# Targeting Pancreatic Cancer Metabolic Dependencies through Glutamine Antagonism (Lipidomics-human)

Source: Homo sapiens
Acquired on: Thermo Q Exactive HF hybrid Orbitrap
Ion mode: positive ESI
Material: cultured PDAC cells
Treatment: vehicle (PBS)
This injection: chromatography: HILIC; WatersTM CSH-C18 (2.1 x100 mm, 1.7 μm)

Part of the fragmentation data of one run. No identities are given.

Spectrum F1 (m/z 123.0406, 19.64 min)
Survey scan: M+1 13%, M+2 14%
121.4799|100.0%; 121.5242|95.4%; 121.5054|75.8%; 77.7700|75.0%; 77.7473|66.9%; 77.7602|54.4%; 100.0249|51.2%; 121.4559|48.6%; 121.4936|41.4%; 77.7850|38.3%; 77.7349|31.3%; 118.0353|28.6%; 77.7539|27.5%; 77.7430|25.1%; 77.7756|24.4%; 93.7818|23.2%; 77.7271|19.4%; 86.8688|18.5%

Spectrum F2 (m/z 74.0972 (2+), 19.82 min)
74.0972|100.0%; 77.7473|17.5%; 77.7687|16.7%; 77.7807|14.3%; 77.7376|9.1%; 77.7231|5.7%; 57.0455|5.7%; 77.8177|4.7%; 77.7741|4.6%; 77.7332|4.3%; 77.7129|3.9%; 77.7567|3.7%; 77.8061|3.7%; 54.8005|3.5%; 83.0860|3.3%; 78.7996|3.3%; 64.6608|3.1%; 86.9663|3.1%; 60.7884|3.0%

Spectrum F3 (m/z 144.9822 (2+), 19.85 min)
121.9663|100.0%; 77.7679|96.5%; 121.4947|91.6%; 121.5143|87.6%; 121.4807|68.3%; 77.7449|66.6%; 62.9301|63.1%; 77.7774|60.4%; 121.4560|54.2%; 121.4698|52.4%; 121.5342|49.2%; 77.7255|47.6%; 77.7829|43.3%; 77.7328|42.7%; 77.7379|42.7%; 121.5442|40.0%; 121.4467|34.2%; 121.5243|33.9%; 77.7581|33.6%; 158.8896|20.1%; 105.3471|20.0%; 129.0632|19.3%

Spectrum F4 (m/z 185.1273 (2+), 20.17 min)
185.1274|100.0%; 75.0763|92.8%; 122.0849|48.6%; 64.0509|44.5%; 121.5250|24.9%; 121.4743|23.0%; 121.4967|22.1%; 77.7722|21.7%; 121.5080|21.2%; 77.7462|19.3%; 77.7774|16.9%; 138.1053|16.7%; 77.7636|15.9%; 167.1035|15.4%; 77.7517|14.0%; 77.7859|12.1%; 121.4848|11.9%; 121.5425|10.4%; 121.5343|9.1%; 77.7814|8.7%; 121.4530|8.4%; 121.5512|8.3%

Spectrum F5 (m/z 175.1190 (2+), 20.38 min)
70.0660|100.0%; 175.1187|82.7%; 116.0710|55.7%; 121.5244|53.1%; 121.5015|44.7%; 77.7725|44.6%; 121.4724|39.9%; 77.7461|37.7%; 77.7769|35.3%; 77.7374|35.0%; 60.0563|34.4%; 121.4557|32.0%; 121.5333|28.9%; 77.7839|25.7%; 121.4837|23.8%; 121.5467|23.2%; 77.7515|22.9%; 158.0923|20.9%; 121.5099|20.4%; 77.7651|18.7%; 130.0975|17.5%; 77.7603|16.8%

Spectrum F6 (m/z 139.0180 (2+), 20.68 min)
121.4749|100.0%; 77.7473|86.4%; 121.5032|82.7%; 77.7732|80.8%; 121.5237|65.6%; 77.7620|51.8%; 121.4908|45.0%; 77.7337|41.2%; 77.7668|33.1%; 121.4495|33.0%; 121.5435|32.6%; 77.7548|31.1%; 121.5135|31.1%; 77.7821|28.6%; 121.4417|25.4%; 121.4661|23.5%; 77.7383|23.1%; 77.7254|21.6%; 77.7778|21.2%; 77.8150|19.2%; 135.6054|17.0%; 53.9920|16.8%

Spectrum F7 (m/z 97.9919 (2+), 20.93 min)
56.9656|100.0%; 77.7707|7.2%; 77.7816|4.3%; 77.7375|4.2%; 77.7457|4.0%; 77.7511|2.9%; 77.7595|2.2%

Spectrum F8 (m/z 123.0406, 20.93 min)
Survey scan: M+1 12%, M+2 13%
118.0353|100.0%; 100.0248|93.2%; 86.9699|44.8%

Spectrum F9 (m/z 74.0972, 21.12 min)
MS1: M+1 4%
74.0972|100.0%; 54.0062|3.5%; 57.3324|2.8%; 69.6306|2.5%; 57.0455|2.4%; 72.5804|2.2%

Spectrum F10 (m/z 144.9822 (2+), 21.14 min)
121.4764|100.0%; 121.9665|77.8%; 77.7706|72.2%; 121.4980|59.7%; 77.7457|56.0%; 121.5258|52.3%; 121.5415|51.3%; 121.4544|51.0%; 62.9297|42.0%; 77.7349|36.7%; 77.7798|32.8%; 77.7851|30.9%; 77.7511|26.7%; 77.7237|26.1%; 121.4314|24.4%; 121.5152|23.9%; 77.7396|23.6%; 121.5075|21.6%; 77.7575|19.9%; 93.4814|19.9%; 121.4844|19.9%; 77.7627|15.1%

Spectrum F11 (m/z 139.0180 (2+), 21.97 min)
77.7480|100.0%; 121.5178|94.6%; 77.7724|71.1%; 121.4714|69.1%; 121.4523|50.2%; 121.5436|49.0%; 77.7385|38.3%; 121.4823|37.4%; 77.7797|34.5%; 121.4923|31.8%; 77.7667|31.4%; 121.5027|29.8%; 77.7328|27.9%; 121.5340|27.6%; 77.7926|26.4%; 93.4726|23.7%; 121.4316|23.2%; 77.7882|22.9%; 121.4103|22.6%; 122.5885|20.1%; 77.7230|18.2%; 110.3942|17.6%

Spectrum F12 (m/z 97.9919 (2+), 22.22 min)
56.9656|100.0%; 77.7701|6.5%; 77.7490|5.9%; 77.7368|4.7%; 77.7800|4.1%

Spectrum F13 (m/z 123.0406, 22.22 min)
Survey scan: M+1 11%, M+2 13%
121.4758|100.0%; 121.5194|97.5%; 77.7485|82.5%; 77.7698|80.7%; 77.7365|57.3%; 121.4543|51.1%; 121.5007|46.0%; 121.5086|40.6%; 77.7790|39.5%; 121.5369|33.3%; 118.0350|27.2%; 121.4674|26.6%; 77.7244|24.7%; 100.0247|23.4%; 77.7647|22.7%; 121.4307|21.6%; 77.7599|20.3%

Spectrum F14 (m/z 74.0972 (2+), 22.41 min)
74.0972|100.0%; 77.7450|15.4%; 77.7688|13.5%; 77.7786|10.2%; 77.7330|7.7%; 77.7628|5.1%; 57.0455|4.5%; 77.7893|3.9%; 77.7253|3.7%; 77.7579|3.3%; 77.7539|3.3%; 77.7207|3.2%; 77.7118|3.1%; 86.3614|3.1%; 77.7732|3.0%; 77.7942|3.0%; 76.7796|2.5%; 77.7997|2.5%; 94.2863|2.4%; 71.3171|2.3%; 51.2093|2.3%

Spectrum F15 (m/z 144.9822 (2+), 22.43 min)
121.5182|100.0%; 121.4740|99.6%; 121.9667|83.2%; 77.7449|70.8%; 77.7668|63.3%; 121.4941|58.8%; 77.7791|49.3%; 77.7359|49.3%; 121.5422|48.5%; 121.4568|33.2%; 62.9298|29.6%; 121.4462|28.3%; 77.7726|22.6%; 121.5096|19.8%; 121.5330|18.6%; 77.7311|18.1%; 121.4277|17.3%; 82.5337|17.3%; 77.7254|16.6%; 77.7918|16.5%; 77.7747|15.5%; 54.0120|15.3%

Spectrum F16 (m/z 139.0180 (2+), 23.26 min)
121.5184|100.0%; 77.7441|79.3%; 121.4775|77.0%; 77.7805|56.8%; 77.7713|55.2%; 77.7657|51.1%; 121.4539|47.8%; 121.5373|41.0%; 121.4667|37.3%; 121.5010|37.0%; 77.7324|34.2%; 121.4905|26.9%; 77.7566|26.5%; 77.7370|23.4%; 121.5095|23.3%; 77.7999|21.1%; 77.7125|19.2%; 77.7755|17.7%; 93.4752|17.5%; 90.1451|16.7%; 84.8508|16.7%; 98.6611|14.1%

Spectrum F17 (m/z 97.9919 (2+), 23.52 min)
56.9656|100.0%; 77.7699|7.1%; 77.7810|5.2%; 77.7498|4.8%; 77.7358|4.6%; 77.7444|2.7%; 77.7747|2.4%; 93.4789|2.2%

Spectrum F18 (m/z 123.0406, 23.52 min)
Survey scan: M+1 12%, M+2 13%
100.0248|100.0%; 118.0347|59.3%; 54.0054|44.7%

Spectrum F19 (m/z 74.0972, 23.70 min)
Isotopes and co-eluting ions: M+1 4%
74.0972|100.0%; 57.0457|3.9%; 54.0118|2.6%; 65.2901|2.4%; 54.7804|2.4%

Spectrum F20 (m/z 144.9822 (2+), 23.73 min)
121.9666|100.0%; 121.4799|97.9%; 121.5236|94.0%; 77.7726|68.9%; 77.7378|68.6%; 77.7821|66.3%; 77.7501|64.6%; 121.5424|48.2%; 62.9297|46.0%; 121.4557|44.1%; 121.5040|42.9%; 121.4937|30.4%; 77.7672|25.9%; 77.7576|25.2%; 93.4810|24.2%; 77.7255|21.9%; 77.7923|19.8%; 53.9936|17.7%; 132.9016|16.8%; 65.7705|16.6%; 98.4406|16.6%; 52.2983|15.5%

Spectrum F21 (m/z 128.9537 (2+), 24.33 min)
128.9536|100.0%; 121.5221|94.6%; 121.4804|84.7%; 77.7472|72.9%; 121.4570|51.0%; 77.7833|49.5%; 77.7354|39.2%; 121.5037|38.6%; 77.7742|38.2%; 77.7688|36.3%; 84.0813|34.6%; 112.1123|30.8%; 77.7929|25.8%; 121.5399|24.9%; 121.5498|24.8%; 62.9823|24.0%; 77.7240|22.0%; 121.4335|15.2%; 104.7376|14.5%; 53.9868|14.0%; 88.1000|13.0%; 144.5541|12.9%

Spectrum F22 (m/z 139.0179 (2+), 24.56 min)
121.4805|100.0%; 121.5251|87.0%; 77.7689|75.0%; 121.5135|58.7%; 77.7391|54.6%; 77.7461|51.6%; 121.4555|49.6%; 121.5449|46.9%; 121.5049|43.0%; 77.7843|37.6%; 77.7517|34.7%; 77.7263|31.1%; 77.7794|28.4%; 77.7593|21.8%; 74.9356|20.5%; 121.5339|19.6%; 53.9923|19.0%; 93.4716|18.9%; 77.7345|18.9%; 112.3987|18.1%; 113.4037|18.1%; 92.2428|17.9%

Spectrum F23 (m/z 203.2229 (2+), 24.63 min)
129.1388|100.0%; 112.1124|64.2%; 84.0814|33.3%; 203.2227|17.9%; 121.5029|8.0%; 121.4735|7.9%; 77.7375|6.6%; 58.0659|6.6%; 121.5267|6.4%; 77.7466|6.2%; 77.7740|6.1%; 121.4554|6.0%; 77.7682|5.6%; 121.5309|5.4%; 77.7759|5.4%; 212.6792|5.3%; 121.5158|4.2%; 77.7803|4.0%; 212.6559|3.9%; 121.4840|3.2%; 121.4929|3.1%; 121.5478|3.0%

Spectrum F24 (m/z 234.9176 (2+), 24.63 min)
128.9537|100.0%; 121.5231|8.0%; 121.4773|6.8%; 77.7827|4.6%; 77.7698|4.3%; 121.4970|3.9%; 121.4579|3.1%; 212.6548|3.1%; 121.5481|2.8%; 77.7522|2.8%; 62.9827|2.6%; 77.7752|2.5%; 77.7265|2.2%; 77.7466|2.2%; 77.7370|2.2%

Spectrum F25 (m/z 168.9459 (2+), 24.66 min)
128.9536|100.0%; 121.5231|35.0%; 77.7719|34.7%; 121.4840|28.2%; 121.5481|16.7%; 121.5051|15.8%; 77.7467|15.6%; 121.4729|15.5%; 77.7849|15.2%; 77.7519|14.4%; 121.4620|13.8%; 121.4531|12.4%; 121.5384|11.3%; 77.7798|10.5%; 77.7362|9.8%; 77.7409|9.7%; 77.7253|8.0%; 93.4789|7.3%; 112.0678|6.6%; 55.0532|6.3%; 77.7936|6.3%; 187.1372|5.8%

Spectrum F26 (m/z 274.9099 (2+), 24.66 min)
128.9537|100.0%; 234.9173|9.4%; 121.4802|7.7%; 121.5245|7.3%; 77.7729|7.2%; 274.9107|6.5%; 77.7501|6.2%; 121.5054|5.2%; 211.7932|3.7%; 77.7385|3.5%; 77.7822|3.4%; 62.9825|3.2%; 121.4579|2.7%; 77.7630|2.6%; 121.5135|2.5%; 77.7673|2.3%

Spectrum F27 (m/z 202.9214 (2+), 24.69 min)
128.9536|100.0%; 129.1388|96.6%; 112.1125|61.4%; 84.0815|33.8%; 121.5254|16.5%; 121.5017|14.5%; 77.7497|13.4%; 77.7703|11.2%; 121.4737|8.5%; 121.5475|8.0%; 121.4848|7.5%; 121.4572|7.0%; 58.0658|6.5%; 77.7822|6.2%; 213.5957|5.9%; 202.9211|5.8%; 77.7763|5.4%; 77.7355|5.4%; 77.7403|5.3%; 121.5153|4.9%; 77.7656|4.8%; 77.7943|4.2%

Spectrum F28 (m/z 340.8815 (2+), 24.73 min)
128.9537|100.0%; 340.8819|41.4%; 234.9175|13.9%; 358.8923|7.4%; 121.5245|5.4%; 77.7722|4.7%; 121.5015|4.1%; 62.9826|4.0%; 121.4834|3.9%; 77.7515|3.5%; 77.7840|3.2%; 77.7370|2.7%; 121.4552|2.6%; 210.7879|2.4%

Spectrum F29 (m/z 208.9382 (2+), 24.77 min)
128.9536|100.0%; 121.5216|14.9%; 121.4810|13.0%; 77.7715|11.9%; 77.7512|9.2%; 77.7840|8.1%; 121.4984|7.5%; 77.7366|5.9%; 121.5446|5.9%; 77.7272|4.2%; 121.4531|4.0%; 62.9824|4.0%; 77.7672|3.6%; 77.7458|3.5%; 77.7604|3.4%; 121.5130|3.2%; 121.4343|3.2%; 121.5161|2.8%; 77.7793|2.7%; 121.5320|2.5%; 54.0069|2.4%; 186.3758|2.4%

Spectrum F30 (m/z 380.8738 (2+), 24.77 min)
128.9536|100.0%; 380.8743|65.7%; 340.8822|32.6%; 121.4985|8.1%; 234.9192|8.0%; 398.8869|7.7%; 121.4748|7.2%; 77.7742|6.8%; 121.5175|6.3%; 77.7836|6.3%; 210.3268|5.9%; 121.5281|5.7%; 77.7468|5.5%; 121.5466|4.8%; 358.8913|4.6%; 210.3030|4.5%; 77.7406|4.4%; 62.9826|4.0%; 77.7688|3.6%; 121.4529|3.4%; 77.7353|2.4%; 77.7278|2.3%

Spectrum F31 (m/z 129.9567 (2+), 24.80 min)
129.9575|100.0%; 121.4792|91.4%; 121.5269|86.0%; 77.7496|79.9%; 77.7746|73.9%; 121.5066|59.5%; 77.7846|57.9%; 77.7373|43.3%; 121.5468|41.0%; 121.4956|36.4%; 62.9823|36.2%; 77.7583|33.0%; 121.4552|32.7%; 77.7633|21.6%; 121.4715|20.7%; 77.8065|20.1%; 54.2647|13.5%; 89.3000|12.8%; 53.3761|12.6%; 56.2700|12.5%

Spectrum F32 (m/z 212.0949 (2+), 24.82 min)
212.0950|100.0%; 121.5228|10.4%; 77.7484|9.1%; 77.7693|7.2%; 121.4828|7.1%; 77.7373|6.0%; 77.7837|5.1%; 123.0109|5.0%; 121.5050|4.2%; 121.4951|3.7%; 58.0659|3.6%; 121.5403|3.5%; 77.7748|3.5%; 121.4595|3.3%; 121.4720|3.3%; 72.0815|3.2%; 121.4502|3.1%; 90.0919|2.9%; 77.7256|2.9%; 77.7602|2.8%; 168.0691|2.3%; 77.8074|1.9%

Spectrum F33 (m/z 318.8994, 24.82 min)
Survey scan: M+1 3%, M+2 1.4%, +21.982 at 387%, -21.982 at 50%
128.9542|100.0%; 214.2049|40.1%; 274.9098|32.5%; 214.2246|28.7%; 54.0129|26.2%

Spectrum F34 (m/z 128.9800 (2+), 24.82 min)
62.9825|100.0%; 121.5218|42.6%; 77.7721|32.5%; 121.4832|21.4%; 77.7462|20.3%; 121.4725|17.8%; 121.4952|15.7%; 121.5051|14.6%; 121.5394|13.8%; 77.7516|13.5%; 77.7805|13.2%; 121.4603|12.6%; 61.9747|11.9%; 77.7581|11.8%; 121.4505|11.7%; 77.7402|10.0%; 121.5482|9.2%; 77.7353|8.5%; 77.7953|8.0%; 77.7623|7.2%; 91.2283|6.9%; 89.2712|6.5%

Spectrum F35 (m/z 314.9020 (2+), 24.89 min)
128.9536|100.0%; 274.9099|50.2%; 314.9031|24.4%; 77.7687|21.6%; 234.9173|20.5%; 121.5157|19.8%; 210.0992|18.5%; 121.4949|15.5%; 121.4799|14.5%; 77.7372|13.9%; 77.7445|13.4%; 121.4544|11.0%; 121.5266|10.4%; 77.7500|10.1%; 77.7792|9.8%; 121.5461|7.9%; 77.7843|7.6%; 77.7236|6.6%; 77.7581|6.5%; 121.5055|6.3%; 210.1234|6.2%; 121.4690|6.1%

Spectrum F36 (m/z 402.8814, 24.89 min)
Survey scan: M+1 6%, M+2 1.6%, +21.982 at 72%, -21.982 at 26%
210.0910|100.0%; 128.9535|91.3%; 340.8815|73.5%; 210.1153|41.2%; 394.1385|23.4%; 234.9161|21.1%; 54.0068|16.3%

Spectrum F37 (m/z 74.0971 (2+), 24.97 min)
74.0972|100.0%; 77.7478|15.3%; 77.7707|14.1%; 77.7360|8.8%; 77.7802|6.8%; 77.7620|4.3%; 77.7863|4.0%; 77.7663|3.9%; 77.7240|3.7%; 77.7760|3.2%; 54.0127|2.6%; 53.7254|2.3%; 90.3190|2.2%; 63.7064|2.1%

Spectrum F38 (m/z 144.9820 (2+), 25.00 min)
121.5192|100.0%; 77.7700|86.3%; 121.4810|83.5%; 121.9664|79.2%; 77.7504|75.3%; 121.5029|71.2%; 77.7840|54.5%; 121.5460|44.5%; 77.7617|39.7%; 121.4583|33.9%; 77.7388|32.6%; 77.7755|32.5%; 121.4922|31.5%; 77.7451|28.5%; 62.9296|27.0%; 121.5303|26.3%; 121.5106|23.6%; 77.7562|22.3%; 77.7306|19.3%; 126.1921|18.0%; 93.4734|17.7%; 142.2962|17.6%

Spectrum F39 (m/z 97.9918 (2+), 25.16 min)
56.9656|100.0%; 77.7353|10.4%; 77.7443|10.1%; 77.7714|9.4%; 77.7659|6.5%; 77.7257|6.0%; 77.7498|5.5%; 77.7781|5.4%; 77.7832|5.1%; 93.4735|4.7%; 77.8031|4.3%; 77.7589|3.7%; 77.7213|3.7%; 54.0112|3.6%; 77.7901|3.6%; 117.6189|3.5%; 83.1580|3.4%; 60.8095|3.0%; 109.4549|3.0%; 87.1772|2.9%; 78.7597|2.7%; 53.9920|2.7%

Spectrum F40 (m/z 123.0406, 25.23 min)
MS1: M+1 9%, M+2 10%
121.5224|100.0%; 121.4766|95.5%; 77.7715|84.2%; 77.7481|78.0%; 121.5008|75.7%; 77.7809|45.0%; 77.7860|32.3%; 121.4531|32.3%; 100.0248|30.2%; 121.4626|30.0%; 77.7409|29.4%; 77.7356|28.8%; 77.7608|23.1%; 121.4375|19.7%; 121.4928|19.5%

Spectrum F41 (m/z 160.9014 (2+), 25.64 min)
160.9009|100.0%; 77.7475|84.8%; 121.4732|79.1%; 121.4959|64.6%; 121.5245|61.7%; 77.7676|51.9%; 77.7819|49.6%; 77.7354|47.2%; 121.5418|46.7%; 121.4508|39.8%; 77.7731|34.5%; 121.4837|30.3%; 121.5140|28.0%; 77.7242|24.8%; 77.7584|22.0%; 121.4286|16.6%; 77.8054|15.1%; 77.7913|14.1%; 53.9924|14.1%; 54.0179|13.5%

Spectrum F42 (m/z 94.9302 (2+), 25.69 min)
94.9303|100.0%; 77.7450|45.8%; 77.7726|45.1%; 77.7817|43.6%; 77.7514|36.0%; 77.7668|26.4%; 77.7380|24.0%; 77.7406|20.8%; 77.7331|19.2%; 77.7259|16.5%; 77.7574|15.4%; 53.9917|12.7%; 63.8431|12.2%; 67.2706|11.7%; 51.0126|11.2%

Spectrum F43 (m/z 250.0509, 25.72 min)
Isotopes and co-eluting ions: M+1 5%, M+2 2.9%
250.0513|100.0%; 160.9667|53.9%; 94.0902|11.4%; 105.0147|10.9%

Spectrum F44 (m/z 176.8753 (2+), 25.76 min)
176.8753|100.0%; 121.4778|20.4%; 121.5221|18.8%; 77.7495|17.1%; 77.7737|12.7%; 121.5027|12.7%; 77.7837|12.1%; 77.7363|10.3%; 121.5430|9.6%; 121.4512|6.5%; 77.7682|5.9%; 121.4925|4.9%; 53.9940|3.9%; 93.4734|3.9%; 77.7641|3.7%; 81.5967|3.4%; 121.4341|3.4%; 77.7575|3.3%; 71.7129|3.1%; 77.7239|3.1%; 89.6771|2.9%; 77.8056|2.8%

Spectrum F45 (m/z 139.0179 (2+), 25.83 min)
121.4699|100.0%; 121.4941|97.9%; 121.5123|85.9%; 77.7713|83.8%; 77.7807|83.4%; 121.5237|71.7%; 121.5424|71.6%; 77.7370|58.7%; 77.7438|56.0%; 77.7659|55.1%; 121.4807|55.0%; 121.4463|53.1%; 121.4567|45.8%; 77.7491|45.8%; 77.7755|44.4%; 77.7319|42.9%; 77.7568|35.7%; 121.4328|30.8%; 77.7907|29.0%; 121.5621|27.2%; 121.5320|26.6%; 67.0999|24.6%

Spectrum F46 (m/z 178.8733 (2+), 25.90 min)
178.8733|100.0%; 121.4766|70.2%; 77.7707|59.7%; 77.7461|53.5%; 121.5251|46.4%; 77.7807|39.6%; 121.4526|34.7%; 121.4933|33.1%; 121.5037|32.1%; 77.7597|28.0%; 121.5142|23.6%; 77.7252|22.7%; 77.7385|21.3%; 77.7331|20.9%; 121.5446|18.8%; 121.3892|15.4%; 53.9932|13.3%; 121.4620|12.2%; 147.1742|12.0%; 58.0158|12.0%; 119.8856|11.8%; 77.7161|10.9%

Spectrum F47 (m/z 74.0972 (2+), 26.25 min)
74.0972|100.0%; 77.7695|12.0%; 77.7502|11.3%; 77.7751|8.3%; 77.7830|7.6%; 77.7388|5.0%; 77.7613|4.9%; 77.7278|3.9%; 57.0455|3.6%; 77.7657|3.1%; 86.9652|3.1%; 59.1086|2.8%; 62.3796|2.4%; 65.7269|2.4%; 79.9813|2.3%; 77.7230|2.3%

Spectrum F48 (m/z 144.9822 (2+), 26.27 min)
121.4740|100.0%; 121.9666|94.6%; 77.7720|81.3%; 77.7460|79.5%; 121.4966|77.6%; 121.5245|76.8%; 77.7806|65.0%; 77.7346|56.8%; 121.5414|55.1%; 77.7635|54.0%; 121.5066|49.7%; 121.4523|47.0%; 77.7577|44.8%; 62.9299|39.6%; 77.7514|28.9%; 77.7235|24.9%; 77.7857|23.4%; 72.7689|20.1%; 121.4303|19.4%; 108.8764|19.2%; 50.0546|17.9%; 64.9679|16.5%

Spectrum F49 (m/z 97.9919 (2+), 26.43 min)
56.9656|100.0%; 77.7350|5.7%; 77.7721|5.0%; 77.7763|4.5%; 77.7785|4.3%; 77.7500|4.2%; 77.7445|3.8%; 77.7842|3.1%; 77.7255|2.7%; 77.7670|2.4%

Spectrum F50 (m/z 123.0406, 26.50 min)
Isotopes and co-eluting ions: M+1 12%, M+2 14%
121.4746|100.0%; 77.7485|97.5%; 121.5273|76.0%; 121.4982|75.4%; 77.7692|74.9%; 77.7749|59.0%; 77.7360|58.7%; 77.7839|49.9%; 77.7601|41.9%; 100.0249|38.8%; 121.4521|36.1%; 121.5168|36.1%; 121.4853|35.1%; 121.5072|34.4%; 77.7242|32.2%; 93.4745|20.7%

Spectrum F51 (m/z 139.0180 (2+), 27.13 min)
77.7470|100.0%; 77.7686|90.0%; 121.5241|68.5%; 121.4940|67.0%; 121.5426|60.4%; 121.4806|60.2%; 121.4698|53.5%; 77.7340|46.9%; 77.7784|39.6%; 77.7836|39.5%; 121.4560|38.8%; 121.5136|38.6%; 93.4714|30.1%; 77.7735|28.1%; 77.7587|25.0%; 77.7273|23.7%; 86.9682|22.5%; 54.0110|21.3%; 77.8130|21.2%; 77.8035|19.4%; 52.2945|18.3%; 89.7316|17.9%

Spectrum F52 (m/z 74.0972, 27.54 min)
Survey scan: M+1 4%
74.0973|100.0%; 57.0455|3.3%; 53.9942|3.1%

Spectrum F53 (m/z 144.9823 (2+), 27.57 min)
121.5218|100.0%; 121.4774|94.4%; 121.9666|80.5%; 77.7470|77.7%; 77.7684|62.8%; 121.4965|58.6%; 77.7381|49.6%; 77.7806|47.8%; 121.5436|46.9%; 121.4506|30.9%; 121.4688|30.3%; 77.7740|29.3%; 121.4606|27.0%; 62.9299|25.9%; 77.7232|23.7%; 77.7926|21.5%; 77.7328|19.4%; 121.4319|18.9%; 121.5669|18.3%; 86.9665|16.8%; 59.6849|16.4%; 150.9947|14.7%

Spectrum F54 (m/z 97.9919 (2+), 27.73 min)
56.9656|100.0%; 77.7487|8.0%; 77.7726|6.1%; 77.7377|3.6%; 77.7591|3.1%; 77.7856|2.2%

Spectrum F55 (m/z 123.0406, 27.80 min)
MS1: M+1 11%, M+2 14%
100.0249|100.0%; 118.0355|63.0%; 54.0136|45.7%; 54.0050|36.6%

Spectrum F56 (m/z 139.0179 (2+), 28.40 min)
77.7497|100.0%; 121.4832|90.3%; 77.7733|80.2%; 121.5182|75.1%; 121.4980|66.7%; 77.7837|64.9%; 121.4578|57.2%; 77.7363|47.3%; 121.5289|32.1%; 77.7283|31.2%; 121.5489|29.9%; 121.4721|28.9%; 121.5393|27.2%; 121.4484|23.6%; 77.8053|21.5%; 77.7621|21.1%; 77.7238|20.0%; 77.7781|20.0%; 77.7412|20.0%; 93.4788|19.1%; 59.0003|18.2%; 86.9681|17.9%

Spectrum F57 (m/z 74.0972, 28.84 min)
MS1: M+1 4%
74.0972|100.0%; 57.0455|2.7%; 72.0141|2.2%; 53.3388|2.1%; 54.0103|2.1%

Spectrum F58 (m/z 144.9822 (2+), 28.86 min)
77.7487|100.0%; 121.5231|94.6%; 77.7703|92.9%; 121.4996|87.3%; 121.9663|83.3%; 121.4812|78.5%; 121.4519|62.9%; 121.5082|62.5%; 77.7747|55.4%; 77.7819|52.5%; 121.5461|46.6%; 77.7341|44.0%; 121.4707|41.6%; 62.9298|39.8%; 77.7393|39.8%; 121.5350|37.5%; 77.7628|31.5%; 77.7534|30.9%; 77.7244|29.7%; 121.4626|27.6%; 121.4324|27.5%; 78.0538|24.7%

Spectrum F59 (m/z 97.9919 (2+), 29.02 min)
56.9656|100.0%; 77.7703|7.4%; 77.7505|5.4%; 77.7842|3.5%; 77.7758|3.2%; 77.7393|2.4%; 77.7451|2.3%

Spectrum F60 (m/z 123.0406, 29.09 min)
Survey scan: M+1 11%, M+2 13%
121.5220|100.0%; 121.4799|99.6%; 121.4977|72.8%; 77.7734|68.3%; 77.7373|55.5%; 77.7464|54.5%; 100.0250|37.3%; 121.4517|37.3%; 77.7612|34.3%; 121.4696|32.1%; 121.5137|31.2%; 77.7850|29.9%; 77.7540|29.2%; 77.7519|29.0%; 121.5353|27.4%; 77.7799|27.1%

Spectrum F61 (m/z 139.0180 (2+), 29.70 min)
121.5236|100.0%; 77.7713|89.1%; 121.5003|75.6%; 77.7515|75.4%; 121.4837|72.6%; 77.7826|58.6%; 121.4559|52.2%; 77.7372|50.6%; 121.5448|46.2%; 121.4730|38.5%; 77.7461|32.5%; 77.7604|31.6%; 77.7283|24.6%; 77.7663|21.0%; 121.5130|21.0%; 117.2102|15.9%; 154.9333|15.3%; 152.9399|15.2%; 97.2370|14.2%; 50.7399|14.0%; 70.0812|13.8%; 66.2750|13.4%
